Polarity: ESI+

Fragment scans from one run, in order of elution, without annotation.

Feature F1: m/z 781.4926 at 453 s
87.078,6%
89.062,5%
100.949,5%
120.965,6%
133.086,6%
135.116,10%
154.932,6%
158.972,6%
165.019,8%
201.161,7%
238.039,5%
262.141,5%
295.122,5%
301.276,7%
311.297,17%
312.300,5%
313.267,5%
320.184,8%
322.198,7%
323.010,7%
329.164,5%
353.223,6%
492.291,6%
558.020,5%
728.536,6%
734.986,6%
764.333,5%
775.000,6%
777.480,8%
777.550,14%
778.387,11%
778.499,5%
778.583,11%
779.006,10%
779.505,5%
781.491,100%

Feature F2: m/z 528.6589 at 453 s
85.100,15%
115.032,26%
133.086,15%
172.092,15%
191.143,14%
227.149,19%
230.139,23%
280.032,15%
292.074,19%
329.170,15%
382.244,15%
390.245,16%
397.334,21%
404.232,15%
409.342,16%
466.223,15%
483.398,23%
489.300,22%
511.827,14%
513.339,14%
525.358,38%
525.867,24%
526.347,77%
526.380,40%
526.652,30%
528.664,100%

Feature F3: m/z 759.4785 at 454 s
133.088,14%
253.106,14%
263.152,10%
265.169,17%
265.248,9%
265.862,10%
266.011,13%
271.159,9%
311.299,37%
343.247,11%
356.948,8%
435.325,13%
483.271,8%
517.392,10%
567.372,8%
575.089,8%
588.488,12%
646.274,17%
658.948,16%
728.516,8%
751.454,8%
756.105,8%
756.462,10%
756.539,9%
756.957,12%
757.012,21%
757.360,8%
757.444,14%
757.482,19%
757.756,13%
757.922,12%
759.474,100%

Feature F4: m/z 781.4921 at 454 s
80.955,6%
89.058,6%
123.121,5%
161.117,5%
209.033,6%
221.158,5%
235.117,6%
253.164,7%
261.143,5%
266.959,6%
279.114,8%
285.219,5%
307.202,8%
332.171,6%
337.117,8%
362.236,6%
383.184,6%
460.895,6%
479.269,6%
523.161,7%
556.306,6%
566.364,8%
576.288,5%
599.540,6%
736.032,6%
737.954,5%
761.512,6%
764.849,5%
777.181,7%
777.573,24%
778.488,5%
778.537,16%
779.012,12%
779.493,6%
779.537,5%
781.492,100%

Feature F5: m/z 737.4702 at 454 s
133.091,15%
189.110,6%
213.087,11%
243.127,8%
249.147,7%
261.046,7%
308.172,9%
311.277,24%
311.296,41%
337.192,8%
343.244,8%
345.925,6%
355.267,8%
483.294,10%
511.325,6%
519.318,7%
544.927,8%
545.363,7%
555.155,8%
568.007,8%
580.983,6%
650.506,6%
676.523,9%
677.072,9%
679.392,6%
717.435,6%
727.496,9%
733.585,13%
734.513,12%
734.999,11%
735.310,6%
735.388,7%
735.462,11%
735.503,7%
735.545,8%
737.469,100%

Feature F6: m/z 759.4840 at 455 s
169.194,6%
217.871,6%
239.256,7%
244.981,9%
258.240,6%
297.286,7%
297.892,7%
311.296,36%
313.305,8%
318.196,9%
335.082,8%
376.190,6%
401.303,10%
528.960,6%
644.012,7%
697.031,8%
718.041,8%
720.996,6%
722.438,8%
751.616,6%
754.246,7%
756.585,6%
757.006,7%
757.498,12%
759.481,100%

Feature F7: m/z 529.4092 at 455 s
80.946,4%
99.040,2%
99.120,4%
100.080,2%
109.029,3%
118.956,2%
133.084,4%
147.133,3%
161.113,4%
188.102,3%
200.098,2%
230.200,2%
246.886,3%
251.054,3%
286.281,3%
311.303,4%
340.177,2%
343.342,4%
369.258,2%
374.232,4%
383.326,4%
451.353,3%
476.998,3%
495.406,2%
498.359,2%
499.420,4%
525.050,3%
526.302,2%
526.358,2%
527.400,6%
529.408,100%

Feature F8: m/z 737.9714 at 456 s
103.073,13%
177.110,13%
205.085,13%
206.893,9%
222.040,8%
265.168,19%
311.293,21%
312.280,9%
312.308,11%
355.725,10%
363.184,19%
365.209,14%
366.423,8%
368.107,8%
401.199,9%
444.367,9%
483.366,9%
485.380,16%
511.283,10%
545.347,9%
570.399,22%
573.306,19%
657.352,9%
676.492,10%
681.486,11%
697.434,8%
723.486,8%
728.424,11%
734.457,9%
734.517,24%
734.566,13%
734.993,18%
735.429,8%
735.478,28%
735.548,12%
737.966,100%

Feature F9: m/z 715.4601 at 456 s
89.058,6%
90.063,7%
176.990,7%
177.115,6%
189.045,6%
209.097,7%
215.115,5%
217.124,8%
221.138,5%
243.161,7%
301.210,5%
311.298,16%
312.292,10%
329.242,6%
355.327,7%
393.215,6%
473.343,8%
529.334,5%
561.346,9%
569.370,4%
569.419,5%
604.995,5%
651.591,6%
657.149,7%
659.408,6%
679.447,4%
697.458,5%
712.779,6%
712.968,5%
713.480,18%
713.914,4%
715.457,100%

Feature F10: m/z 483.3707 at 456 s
117.049,3%
125.097,7%
129.991,3%
133.091,2%
139.003,2%
153.091,3%
159.043,2%
165.091,2%
172.093,2%
189.114,9%
190.129,2%
227.141,2%
239.226,2%
263.171,2%
303.186,2%
305.152,3%
308.893,4%
313.267,2%
319.151,3%
400.897,3%
426.216,2%
436.330,2%
444.961,2%
458.290,2%
463.339,2%
463.409,3%
467.390,4%
478.709,2%
479.964,2%
481.323,14%
481.361,10%
481.831,12%
483.368,100%

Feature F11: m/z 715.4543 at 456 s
115.040,5%
188.101,7%
210.117,5%
239.241,6%
287.013,5%
311.297,16%
312.289,5%
370.880,6%
422.281,9%
435.239,4%
485.347,8%
502.349,5%
523.376,5%
538.319,10%
544.253,9%
545.344,7%
574.399,4%
611.324,4%
649.018,5%
711.289,5%
712.980,10%
713.456,5%
715.445,100%

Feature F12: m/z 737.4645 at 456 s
139.085,8%
175.096,8%
191.066,6%
197.223,7%
283.021,6%
311.291,6%
357.130,6%
372.317,6%
447.105,5%
485.301,6%
556.998,8%
586.747,7%
613.201,6%
678.235,7%
701.399,6%
704.974,6%
711.422,7%
717.520,5%
726.448,6%
733.413,6%
733.542,8%
733.581,6%
734.490,6%
734.996,16%
735.370,8%
735.420,6%
735.487,12%
735.566,7%
737.474,100%

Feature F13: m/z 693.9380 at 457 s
103.072,8%
187.006,6%
192.845,7%
221.138,7%
230.136,6%
249.147,8%
250.971,6%
257.138,9%
275.247,8%
304.030,7%
311.287,13%
312.307,7%
343.763,12%
353.047,7%
371.037,7%
372.253,10%
411.321,6%
428.210,9%
433.256,7%
523.363,8%
540.380,8%
588.200,8%
596.918,10%
609.208,7%
657.396,8%
659.484,6%
681.454,7%
683.943,9%
690.482,11%
690.982,6%
691.357,6%
691.460,11%
691.504,25%
692.135,7%
692.428,7%
693.945,100%

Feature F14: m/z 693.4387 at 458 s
113.137,6%
117.999,4%
125.095,9%
133.087,4%
164.115,5%
209.016,6%
217.105,5%
231.138,6%
256.955,4%
293.230,4%
306.073,4%
309.295,5%
311.301,14%
321.117,5%
363.059,5%
377.312,6%
413.383,5%
425.252,5%
453.216,4%
463.263,5%
463.302,4%
467.227,4%
491.324,4%
529.330,4%
543.350,5%
549.373,4%
551.245,4%
565.933,5%
659.430,5%
671.896,6%
682.466,4%
689.524,7%
690.485,6%
691.474,20%
693.443,100%

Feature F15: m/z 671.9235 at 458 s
173.078,12%
189.114,15%
205.204,17%
221.139,13%
228.184,11%
286.280,11%
311.310,15%
331.160,11%
355.068,12%
382.785,10%
401.230,10%
402.231,12%
405.109,10%
425.326,11%
428.773,9%
431.116,11%
455.052,14%
469.350,18%
472.327,11%
499.547,12%
503.330,18%
541.920,10%
547.296,10%
569.321,16%
611.419,10%
624.002,18%
624.044,12%
634.224,9%
638.003,10%
643.907,14%
654.716,11%
668.955,10%
669.335,10%
669.461,54%
670.408,15%
671.922,100%

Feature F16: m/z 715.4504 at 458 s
95.079,6%
117.092,6%
125.112,8%
131.075,11%
134.088,8%
135.114,11%
199.131,9%
203.055,8%
210.119,14%
238.119,7%
271.103,8%
288.968,5%
289.106,8%
320.228,7%
327.230,6%
343.166,7%
375.189,6%
449.298,7%
479.320,9%
523.173,6%
531.242,6%
578.372,5%
610.244,8%
649.910,7%
650.411,6%
661.442,10%
695.493,14%
699.331,8%
712.441,6%
712.484,8%
712.963,10%
713.429,6%
715.457,100%

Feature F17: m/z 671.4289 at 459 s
89.060,6%
131.102,4%
137.057,4%
165.943,5%
176.989,4%
196.854,4%
199.122,4%
201.076,4%
203.151,4%
217.158,3%
237.228,4%
239.033,4%
261.137,3%
279.120,4%
299.080,4%
336.036,3%
379.122,4%
401.226,5%
402.259,6%
424.253,3%
437.337,4%
476.436,4%
483.382,4%
517.398,4%
521.250,4%
529.293,4%
553.258,4%
577.466,3%
630.004,4%
668.457,7%
668.952,6%
669.328,5%
669.443,7%
671.428,100%

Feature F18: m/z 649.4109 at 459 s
175.134,6%
176.953,5%
188.101,9%
189.097,7%
196.858,4%
199.098,5%
221.141,4%
234.925,4%
253.193,5%
263.081,6%
266.260,6%
290.136,6%
298.177,6%
311.290,8%
312.302,6%
316.094,4%
338.195,7%
386.723,7%
392.288,5%
397.215,8%
410.358,4%
420.374,4%
441.355,4%
449.317,5%
481.744,4%
491.335,5%
584.719,4%
612.451,8%
624.021,4%
638.408,6%
645.455,5%
646.461,4%
646.490,6%
646.962,8%
647.473,7%
649.415,100%

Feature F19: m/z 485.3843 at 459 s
91.053,8%
95.079,6%
103.072,7%
135.004,6%
167.064,7%
189.115,7%
191.011,4%
191.195,8%
227.130,6%
233.153,5%
239.242,6%
264.010,5%
268.272,8%
418.910,7%
445.307,7%
465.360,6%
467.349,5%
483.330,8%
483.367,53%
483.462,6%
485.383,100%

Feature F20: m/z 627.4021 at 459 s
107.086,6%
125.094,5%
161.139,7%
171.950,6%
186.963,5%
187.099,5%
214.143,7%
237.162,5%
241.943,6%
246.916,4%
247.934,7%
299.901,5%
311.298,15%
327.204,4%
333.948,10%
354.958,4%
383.337,5%
414.952,6%
415.952,8%
425.389,7%
439.351,5%
450.311,6%
475.975,5%
506.240,5%
509.137,6%
509.843,6%
539.969,5%
542.017,9%
560.285,5%
606.384,5%
619.414,4%
623.024,8%
624.033,100%
625.035,15%
625.449,5%
627.400,58%

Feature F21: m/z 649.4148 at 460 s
81.068,5%
83.087,10%
89.060,7%
108.088,6%
118.091,9%
131.946,4%
137.047,4%
144.077,8%
144.988,6%
176.135,7%
219.195,4%
225.151,4%
249.071,7%
285.164,7%
291.227,8%
303.253,6%
311.288,9%
312.303,5%
313.301,5%
338.277,5%
360.247,5%
383.246,7%
385.263,7%
437.805,8%
459.367,4%
493.341,6%
516.307,8%
519.317,5%
585.388,4%
605.095,5%
617.398,5%
620.915,5%
644.485,5%
646.434,6%
647.469,10%
649.421,100%

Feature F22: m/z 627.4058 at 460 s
125.001,9%
168.936,6%
181.082,6%
199.122,8%
210.927,7%
241.934,12%
242.915,6%
249.915,6%
264.925,6%
266.922,8%
267.907,6%
267.937,12%
268.926,7%
269.947,6%
271.918,9%
287.963,6%
288.932,6%
289.956,6%
292.931,8%
294.940,14%
309.952,8%
311.290,26%
312.297,8%
331.188,7%
385.272,6%
393.972,21%
398.955,9%
415.991,6%
439.361,9%
441.322,8%
542.018,7%
553.240,6%
624.032,100%
624.400,9%
625.033,22%
627.407,97%

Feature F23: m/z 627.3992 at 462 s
169.967,5%
175.099,9%
189.109,5%
197.106,7%
198.035,7%
211.150,5%
212.932,6%
213.927,8%
220.127,6%
228.134,6%
229.127,6%
229.996,5%
241.946,8%
245.939,5%
246.924,5%
259.219,7%
268.955,5%
287.917,5%
306.177,9%
311.295,12%
331.957,5%
353.227,5%
393.981,5%
425.336,5%
427.273,5%
433.324,6%
477.997,6%
483.374,6%
504.101,5%
506.269,5%
624.037,100%
624.378,6%
624.478,5%
624.635,6%
625.037,23%
627.406,52%

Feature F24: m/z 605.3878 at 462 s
80.948,10%
121.104,9%
133.084,9%
221.141,8%
239.237,13%
244.148,6%
246.098,7%
271.268,6%
287.168,7%
311.293,22%
311.327,7%
312.295,13%
327.232,6%
372.082,6%
376.792,6%
381.358,7%
409.166,7%
424.333,6%
550.383,7%
558.016,6%
571.358,17%
576.382,6%
594.390,9%
602.447,6%
603.407,14%
603.431,14%
603.874,11%
605.391,100%

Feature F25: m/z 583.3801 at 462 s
129.094,6%
133.060,6%
165.167,6%
184.890,7%
253.196,8%
257.004,6%
266.970,7%
311.291,27%
311.325,9%
319.096,8%
325.188,9%
337.225,7%
359.193,6%
371.091,5%
385.235,6%
414.975,5%
430.385,5%
433.668,5%
457.821,5%
466.134,6%
491.236,6%
496.003,5%
500.199,7%
504.456,5%
514.973,5%
520.099,9%
538.330,5%
547.416,7%
558.009,5%
565.345,6%
572.883,5%
580.417,7%
580.890,6%
581.417,17%
581.461,6%
583.372,100%

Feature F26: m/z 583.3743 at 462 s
87.045,4%
125.096,4%
157.084,5%
158.985,4%
207.094,6%
219.944,4%
231.176,5%
238.223,4%
239.232,5%
263.031,3%
267.178,4%
267.941,5%
278.215,6%
283.256,3%
311.300,16%
312.298,3%
323.119,4%
344.256,6%
353.222,4%
354.979,4%
483.370,12%
517.007,6%
544.994,4%
545.355,4%
557.365,5%
558.006,6%
562.919,4%
563.330,5%
572.373,3%
580.379,5%
581.370,4%
583.378,100%

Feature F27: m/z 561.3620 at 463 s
89.060,4%
103.077,4%
133.082,6%
134.087,5%
138.120,5%
147.121,4%
156.104,5%
163.075,5%
177.110,3%
185.154,6%
210.122,5%
214.888,3%
227.240,5%
236.975,4%
285.286,3%
289.008,4%
311.296,11%
315.282,4%
350.274,4%
385.235,4%
413.984,5%
459.256,4%
497.067,4%
515.028,5%
554.446,4%
557.413,4%
558.438,4%
558.472,5%
559.405,5%
559.444,7%
559.852,5%
561.360,100%

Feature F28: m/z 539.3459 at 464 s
80.949,5%
155.101,6%
181.054,5%
211.130,4%
253.199,7%
293.285,5%
308.222,6%
311.296,15%
313.294,5%
321.240,5%
358.830,4%
396.311,5%
464.245,5%
480.256,5%
483.340,5%
487.120,5%
499.303,4%
508.292,8%
522.349,4%
525.298,6%
536.398,10%
537.340,7%
537.371,11%
537.531,4%
537.821,5%
539.351,100%

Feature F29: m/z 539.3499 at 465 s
98.069,6%
145.078,7%
174.086,4%
186.956,5%
242.939,4%
272.071,5%
279.194,4%
282.286,4%
299.315,7%
311.301,11%
356.064,3%
368.220,4%
369.277,3%
384.698,7%
406.948,4%
420.969,4%
473.292,6%
479.295,6%
495.367,5%
499.971,4%
521.030,4%
535.360,4%
536.533,6%
537.309,15%
537.363,15%
537.389,19%
539.347,100%

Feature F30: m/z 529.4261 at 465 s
95.084,43%
105.071,43%
150.095,51%
165.141,100%
199.154,49%
237.171,74%
252.101,34%
259.151,57%
311.287,36%
341.300,47%
361.266,36%
383.317,43%
399.296,49%
449.338,36%
469.357,49%
473.301,40%
520.397,40%
524.905,38%
526.858,51%
